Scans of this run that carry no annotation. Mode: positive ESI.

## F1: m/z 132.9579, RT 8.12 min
strong (>30%): 88.992 101.045
medium (5-30%): 87.107 88.038 115.061
weak (<5%): 90.030 104.073

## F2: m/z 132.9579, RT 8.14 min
strong (>30%): 88.995
medium (5-30%): 86.108 87.074 88.124 90.091 101.042 115.126

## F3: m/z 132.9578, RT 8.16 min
strong (>30%): 88.966 101.007
medium (5-30%): 86.100 87.054 88.037 105.068 115.129
weak (<5%): 90.127

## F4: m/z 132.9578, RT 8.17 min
strong (>30%): 88.988 101.016
medium (5-30%): 87.053 88.044 105.088
weak (<5%): 90.120 97.079

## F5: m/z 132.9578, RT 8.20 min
strong (>30%): 88.976 101.003
medium (5-30%): 88.065 105.096
weak (<5%): 90.108 115.050

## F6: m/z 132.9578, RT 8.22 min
strong (>30%): 88.963 101.030
medium (5-30%): 86.105 87.065 88.074 115.051
weak (<5%): 90.074

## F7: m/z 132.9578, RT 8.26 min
strong (>30%): 88.986 101.012
medium (5-30%): 87.069 88.034 105.113 115.150

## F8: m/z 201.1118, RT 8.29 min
strong (>30%): 129.035 183.078
medium (5-30%): 111.048 147.048 155.023
weak (<5%): 101.081 157.098 169.047 170.988 173.037

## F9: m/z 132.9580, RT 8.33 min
strong (>30%): 88.950 101.004
medium (5-30%): 87.070 88.036 105.095 115.048
weak (<5%): 89.993 97.133

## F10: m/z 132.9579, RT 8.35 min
strong (>30%): 88.994 101.032
medium (5-30%): 87.060 88.057 90.055 105.063
weak (<5%): 115.026

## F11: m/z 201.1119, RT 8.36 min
strong (>30%): 111.107 129.111 183.122
medium (5-30%): 147.095 155.047 169.025 171.005

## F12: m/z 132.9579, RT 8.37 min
strong (>30%): 88.959 101.014
medium (5-30%): 86.100 87.053 88.044 105.072
weak (<5%): 115.010

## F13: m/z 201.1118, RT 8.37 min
strong (>30%): 111.103 129.085 183.110
medium (5-30%): 147.089 155.043 171.021
weak (<5%): 101.107 169.077

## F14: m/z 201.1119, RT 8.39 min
strong (>30%): 111.061 129.040 183.057
medium (5-30%): 147.075 155.031 171.042
weak (<5%): 101.044 169.019

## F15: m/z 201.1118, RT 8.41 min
strong (>30%): 129.086 183.132
medium (5-30%): 111.082 147.079 155.092 169.082 171.028
weak (<5%): 101.127

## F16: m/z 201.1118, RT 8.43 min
strong (>30%): 129.039 183.063
medium (5-30%): 111.070 147.022 155.042 170.947
weak (<5%): 101.048 156.987 168.993

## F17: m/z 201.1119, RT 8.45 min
strong (>30%): 129.089 183.148
medium (5-30%): 111.101 147.065 155.074 169.073 171.058
weak (<5%): 157.127 173.125

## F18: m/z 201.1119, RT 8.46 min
strong (>30%): 129.076 183.092
medium (5-30%): 111.093 147.004 155.041 169.061 171.007
weak (<5%): 157.072 173.183

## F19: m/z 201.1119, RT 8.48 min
strong (>30%): 129.077 183.110
medium (5-30%): 111.091 147.080 155.075 171.019
weak (<5%): 101.120 157.024 169.031 173.101

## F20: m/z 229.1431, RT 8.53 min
strong (>30%): 129.104 147.084 211.151
medium (5-30%): 111.103 185.037 193.117 199.049
weak (<5%): 141.137 145.108 197.082

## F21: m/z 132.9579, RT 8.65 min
strong (>30%): 88.970 101.015
medium (5-30%): 86.091 87.042 88.043 105.056 115.064
weak (<5%): 89.998

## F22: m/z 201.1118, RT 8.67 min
strong (>30%): 129.108 183.118
medium (5-30%): 111.105 155.103 169.069 171.046
weak (<5%): 157.038

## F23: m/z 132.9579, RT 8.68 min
strong (>30%): 88.980 101.019
medium (5-30%): 87.104 88.041 105.102 115.112
weak (<5%): 90.033

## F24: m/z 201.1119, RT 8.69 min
strong (>30%): 129.102 183.155
medium (5-30%): 111.140 147.102 155.066 169.049 171.019
weak (<5%): 101.139 157.062 173.160

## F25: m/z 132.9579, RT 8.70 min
strong (>30%): 88.980 101.051
medium (5-30%): 87.066 88.052 105.141
weak (<5%): 90.006 115.135

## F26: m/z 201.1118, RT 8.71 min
strong (>30%): 129.085 183.101
medium (5-30%): 111.081 147.059 155.015 169.022 170.994
weak (<5%): 101.080 157.089

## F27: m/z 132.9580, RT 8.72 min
strong (>30%): 89.004 101.041
medium (5-30%): 86.111 87.050 88.064 105.085 115.068
weak (<5%): 90.011

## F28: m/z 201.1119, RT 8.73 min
strong (>30%): 129.070 183.091
medium (5-30%): 111.100 147.090 155.048 169.017 171.057
weak (<5%): 101.104 173.163

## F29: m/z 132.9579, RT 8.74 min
strong (>30%): 88.997 101.064
medium (5-30%): 86.123 105.100 115.113
weak (<5%): 89.999

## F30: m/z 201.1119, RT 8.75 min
strong (>30%): 111.071 129.098 183.062
medium (5-30%): 147.045 155.043 169.005 170.961
weak (<5%): 101.076 173.046

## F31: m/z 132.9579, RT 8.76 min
strong (>30%): 88.954 101.003
medium (5-30%): 87.035 105.053 115.039
weak (<5%): 88.006 89.984

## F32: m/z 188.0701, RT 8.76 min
strong (>30%): 146.168
medium (5-30%): 170.049

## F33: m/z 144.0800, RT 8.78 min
strong (>30%): 101.025 112.137 127.076
medium (5-30%): 57.083 70.069 85.107 99.077 100.124 111.140 113.085
weak (<5%): 103.064 141.136

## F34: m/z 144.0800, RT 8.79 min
strong (>30%): 112.118 127.053
medium (5-30%): 84.092 101.071 114.968 116.122 117.075 126.147

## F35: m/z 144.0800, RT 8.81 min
strong (>30%): 112.097 117.048 127.074
medium (5-30%): 99.111 101.066 103.019 111.116 116.077 126.137
weak (<5%): 58.086 85.074 118.161

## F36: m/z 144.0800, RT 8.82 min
strong (>30%): 117.150 127.051
medium (5-30%): 101.126 108.134 116.152 118.152
weak (<5%): 71.001

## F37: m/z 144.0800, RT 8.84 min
strong (>30%): 112.121 117.115 127.123
medium (5-30%): 116.124 118.123
weak (<5%): 71.098

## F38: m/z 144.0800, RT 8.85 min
strong (>30%): 127.086
medium (5-30%): 85.093 99.106 112.143 126.107
weak (<5%): 115.147

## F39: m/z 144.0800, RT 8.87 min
strong (>30%): 127.085
medium (5-30%): 101.135 117.127 126.118
weak (<5%): 61.086 114.997

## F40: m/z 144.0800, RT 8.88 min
strong (>30%): 112.083 117.150 127.091
medium (5-30%): 84.064 113.066 116.108 126.045
weak (<5%): 72.081 85.043 141.038

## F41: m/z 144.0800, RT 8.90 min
strong (>30%): 98.115 112.077 117.134 127.100
medium (5-30%): 100.058 101.072 113.029 116.108 126.048 130.140
weak (<5%): 81.102 102.071

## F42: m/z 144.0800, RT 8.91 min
strong (>30%): 117.144 127.103
medium (5-30%): 84.099 85.069 101.028 112.087 116.120 126.086
weak (<5%): 100.046 110.978 127.826

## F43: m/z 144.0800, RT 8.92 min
strong (>30%): 99.118 127.066
medium (5-30%): 85.103 100.966 112.037 115.016 117.147 126.079 128.068
weak (<5%): 100.027 129.154

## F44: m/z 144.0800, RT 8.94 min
strong (>30%): 99.109 112.090 127.077
medium (5-30%): 102.018 116.094 117.082 126.093
weak (<5%): 100.057 101.072 112.974

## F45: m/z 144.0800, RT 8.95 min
strong (>30%): 127.075
medium (5-30%): 84.111 99.128 112.101 126.042
weak (<5%): 101.035

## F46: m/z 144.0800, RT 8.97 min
strong (>30%): 127.106
medium (5-30%): 98.121 112.093 126.163
weak (<5%): 101.044 116.115

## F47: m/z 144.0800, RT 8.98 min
strong (>30%): 112.077 127.071
medium (5-30%): 85.087 98.120 99.123 102.097 126.087
weak (<5%): 88.078 101.023

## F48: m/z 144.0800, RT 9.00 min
strong (>30%): 112.076 127.064
medium (5-30%): 101.090 116.156 126.162

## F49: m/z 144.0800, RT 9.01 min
strong (>30%): 99.063 112.099 127.079
medium (5-30%): 98.115 101.087 116.153 117.158 126.132
weak (<5%): 102.011 115.040

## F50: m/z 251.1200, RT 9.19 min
strong (>30%): 223.020
medium (5-30%): 191.000 204.943 218.992 233.156
weak (<5%): 207.111 209.079

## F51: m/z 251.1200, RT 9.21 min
strong (>30%): 223.023
medium (5-30%): 191.081 205.114 219.019 233.150
weak (<5%): 193.135 207.113 209.023

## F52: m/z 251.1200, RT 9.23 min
strong (>30%): 223.010
medium (5-30%): 191.070 205.021 219.008 233.164
weak (<5%): 207.088 208.989 237.038

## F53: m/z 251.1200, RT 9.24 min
strong (>30%): 223.040
medium (5-30%): 205.000 207.043 218.991 233.140
weak (<5%): 191.098 209.098 236.907

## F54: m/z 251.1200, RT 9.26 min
strong (>30%): 223.020
medium (5-30%): 191.002 205.059 207.032 218.978 233.125
weak (<5%): 209.134

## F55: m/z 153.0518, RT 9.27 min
strong (>30%): 121.035 125.116 135.046
medium (5-30%): 97.109 109.113 136.111
weak (<5%): 83.106 123.067 139.181

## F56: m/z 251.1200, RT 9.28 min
strong (>30%): 223.024
medium (5-30%): 205.000 219.019 233.126
weak (<5%): 191.029 207.020 209.109 237.122

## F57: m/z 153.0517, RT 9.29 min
strong (>30%): 121.043 125.092 135.073
medium (5-30%): 83.089 107.143 109.102 111.092 139.110
weak (<5%): 95.110 110.094 123.088

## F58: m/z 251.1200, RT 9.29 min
strong (>30%): 223.017
medium (5-30%): 205.004 219.059 233.125
weak (<5%): 191.067 207.083 209.046

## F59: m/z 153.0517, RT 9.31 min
strong (>30%): 121.058 125.142 135.057
medium (5-30%): 93.118 107.136 136.118 139.135
weak (<5%): 79.048

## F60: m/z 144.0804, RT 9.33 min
strong (>30%): 98.101 112.080 127.057
medium (5-30%): 99.088 101.017 102.111 111.095 113.008 115.072 117.106 126.056
weak (<5%): 103.041

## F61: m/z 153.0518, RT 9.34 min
strong (>30%): 121.016 125.093 135.065
medium (5-30%): 107.085 109.131 111.078 139.060
weak (<5%): 95.134 122.960

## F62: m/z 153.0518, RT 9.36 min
strong (>30%): 121.059 125.079 135.082
medium (5-30%): 97.125 111.122 123.108 136.138 139.108

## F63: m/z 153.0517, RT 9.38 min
strong (>30%): 121.028 125.085 135.025
medium (5-30%): 107.099 109.130 139.142
weak (<5%): 95.104 136.057

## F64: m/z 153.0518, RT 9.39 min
strong (>30%): 121.037 125.085 135.040
medium (5-30%): 93.086 109.142 111.136 139.022
weak (<5%): 95.131 123.073 136.017

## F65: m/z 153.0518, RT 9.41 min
strong (>30%): 121.037 125.076 135.052
medium (5-30%): 83.094 93.051 107.090 111.109 139.067
weak (<5%): 95.134 109.099 110.139 123.009 136.053

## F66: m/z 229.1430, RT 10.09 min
strong (>30%): 129.103 147.127 211.165
medium (5-30%): 111.105 193.139 197.089 201.072
weak (<5%): 141.182 183.093

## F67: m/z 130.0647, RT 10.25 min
strong (>30%): 74.081 84.113 87.047
medium (5-30%): 86.060 98.050 98.998 102.107 103.024 112.154
weak (<5%): 100.973

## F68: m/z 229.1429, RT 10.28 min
strong (>30%): 129.102 147.112 211.158
medium (5-30%): 193.144 197.074
weak (<5%): 201.068

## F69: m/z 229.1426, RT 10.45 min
strong (>30%): 129.101 147.085 211.138
medium (5-30%): 141.146 187.105 193.101 197.118 201.090
weak (<5%): 212.168

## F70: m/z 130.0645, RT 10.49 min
strong (>30%): 84.084
medium (5-30%): 74.084 86.029 86.982 88.057 98.108 112.148
weak (<5%): 101.134

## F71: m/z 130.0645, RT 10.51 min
strong (>30%): 84.072
medium (5-30%): 86.976 98.102 102.113 112.081

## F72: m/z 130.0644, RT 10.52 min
strong (>30%): 84.103
medium (5-30%): 87.049 98.117
weak (<5%): 91.012 99.121

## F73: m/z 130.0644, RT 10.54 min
strong (>30%): 84.088
medium (5-30%): 85.117 87.035 88.042 113.087
weak (<5%): 71.064

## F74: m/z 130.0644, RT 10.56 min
strong (>30%): 84.084
medium (5-30%): 84.966 86.102 87.063 98.096 112.154
weak (<5%): 99.118

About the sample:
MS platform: LTQ Orbitrap Velos (Thermo Scientific)
Preparation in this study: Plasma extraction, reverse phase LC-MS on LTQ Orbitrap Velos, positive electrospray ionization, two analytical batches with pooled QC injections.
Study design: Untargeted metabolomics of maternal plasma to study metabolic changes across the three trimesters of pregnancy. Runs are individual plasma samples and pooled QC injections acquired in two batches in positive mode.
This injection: run type: pooled QC
Study: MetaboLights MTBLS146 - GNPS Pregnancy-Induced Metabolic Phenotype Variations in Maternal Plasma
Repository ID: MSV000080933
